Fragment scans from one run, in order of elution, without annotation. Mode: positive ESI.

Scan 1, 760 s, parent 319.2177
<pre>
#1 81.069,36
#2 95.085,16
#3 105.069,16
#4 107.086,10
#5 119.085,27
#6 121.101,30
#7 133.100,17
#8 139.075,30
#9 145.101,14
#10 147.116,11
#11 159.117,62
#12 187.148,10
#13 189.164,100
#14 190.166,15
#15 195.116,15
#16 209.132,54
#17 210.137,16
#18 213.163,13
#19 223.147,46
#20 225.164,9
#21 227.178,15
#22 265.194,15
</pre>

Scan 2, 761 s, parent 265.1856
<pre>
#1 77.046,5
#2 93.071,6
#3 119.085,7
#4 155.085,17
#5 165.065,9
#6 179.085,10
#7 180.096,11
#8 181.102,12
#9 182.106,5
#10 183.117,10
#11 184.116,5
#12 194.108,15
#13 195.118,54
#14 196.119,13
#15 207.135,6
#16 208.126,9
#17 209.134,75
#18 210.137,34
#19 211.141,18
#20 223.148,100
#21 224.154,19
#22 235.151,6
</pre>

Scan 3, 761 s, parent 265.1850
<pre>
#1 81.070,7
#2 83.051,7
#3 105.068,6
#4 155.088,12
#5 167.084,10
#6 169.105,10
#7 179.088,13
#8 179.155,6
#9 180.088,7
#10 181.107,6
#11 183.113,6
#12 193.101,6
#13 194.108,18
#14 195.116,38
#15 197.128,13
#16 206.127,8
#17 209.131,87
#18 210.138,29
#19 211.145,6
#20 223.148,100
#21 224.155,28
#22 236.160,7
</pre>

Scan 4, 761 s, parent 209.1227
<pre>
#1 69.070,4
#2 95.083,4
#3 97.063,5
#4 120.134,4
#5 165.069,6
#6 166.079,8
#7 167.090,8
#8 169.106,12
#9 179.085,100
#10 180.088,22
#11 181.103,8
#12 193.105,7
#13 194.108,37
#14 195.112,14
</pre>

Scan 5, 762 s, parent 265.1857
<pre>
#1 95.085,8
#2 105.070,9
#3 109.099,9
#4 155.088,12
#5 156.098,7
#6 169.103,13
#7 179.085,21
#8 181.102,14
#9 193.098,10
#10 194.117,20
#11 195.117,56
#12 197.135,12
#13 208.118,11
#14 209.132,77
#15 210.140,26
#16 211.144,12
#17 221.134,8
#18 223.148,100
#19 224.154,13
#20 225.123,7
#21 235.136,7
#22 251.180,7
</pre>

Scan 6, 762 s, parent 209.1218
<pre>
#1 93.067,8
#2 95.084,5
#3 165.072,12
#4 166.076,6
#5 169.104,13
#6 177.131,5
#7 179.087,100
#8 180.088,24
#9 181.098,13
#10 193.101,15
#11 194.109,32
#12 195.110,11
</pre>

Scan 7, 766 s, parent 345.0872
<pre>
#1 135.093,15
#2 173.095,20
#3 185.092,17
#4 199.110,15
#5 203.139,22
#6 225.134,29
#7 227.149,21
#8 239.138,31
#9 253.044,20
#10 253.117,16
#11 255.141,29
#12 281.041,50
#13 285.182,14
#14 287.054,59
#15 311.043,14
#16 312.066,100
#17 313.072,28
#18 313.175,31
#19 315.051,39
#20 329.067,65
#21 330.076,77
#22 331.075,30
</pre>

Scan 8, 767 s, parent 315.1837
<pre>
#1 121.102,4
#2 133.094,3
#3 139.075,3
#4 143.080,3
#5 157.099,4
#6 173.105,4
#7 183.112,5
#8 187.144,4
#9 197.141,3
#10 221.126,3
#11 223.151,12
#12 237.128,6
#13 239.143,8
#14 239.182,4
#15 240.145,5
#16 272.067,4
#17 285.037,5
#18 286.039,4
#19 299.061,4
#20 300.062,100
#21 301.064,20
#22 302.073,3
</pre>

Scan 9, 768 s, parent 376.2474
<pre>
#1 161.101,35
#2 208.140,30
#3 209.121,57
#4 292.201,68
#5 293.246,32
#6 302.184,100
</pre>

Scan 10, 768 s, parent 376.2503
<pre>
#1 139.075,20
#2 209.127,41
#3 218.133,18
#4 292.201,46
#5 293.186,33
#6 302.183,100
#7 359.310,14
</pre>

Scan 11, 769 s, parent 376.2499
<pre>
#1 126.054,16
#2 207.187,10
#3 209.131,41
#4 210.122,10
#5 218.131,12
#6 275.174,13
#7 292.202,75
#8 292.356,9
#9 293.190,66
#10 294.180,13
#11 294.216,14
#12 297.158,10
#13 301.320,9
#14 302.186,100
#15 303.191,20
#16 343.249,8
#17 358.245,22
#18 359.193,8
</pre>

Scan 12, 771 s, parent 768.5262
<pre>
#1 376.255,100
#2 377.260,19
#3 378.255,5
#4 393.286,71
#5 394.288,21
#6 395.289,4
</pre>

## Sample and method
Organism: Eremophila spectabilis
Instrument: micrOTOF-Q II
Phylogenetic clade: h12
Setting: eremean
Material: leaf extract
Project: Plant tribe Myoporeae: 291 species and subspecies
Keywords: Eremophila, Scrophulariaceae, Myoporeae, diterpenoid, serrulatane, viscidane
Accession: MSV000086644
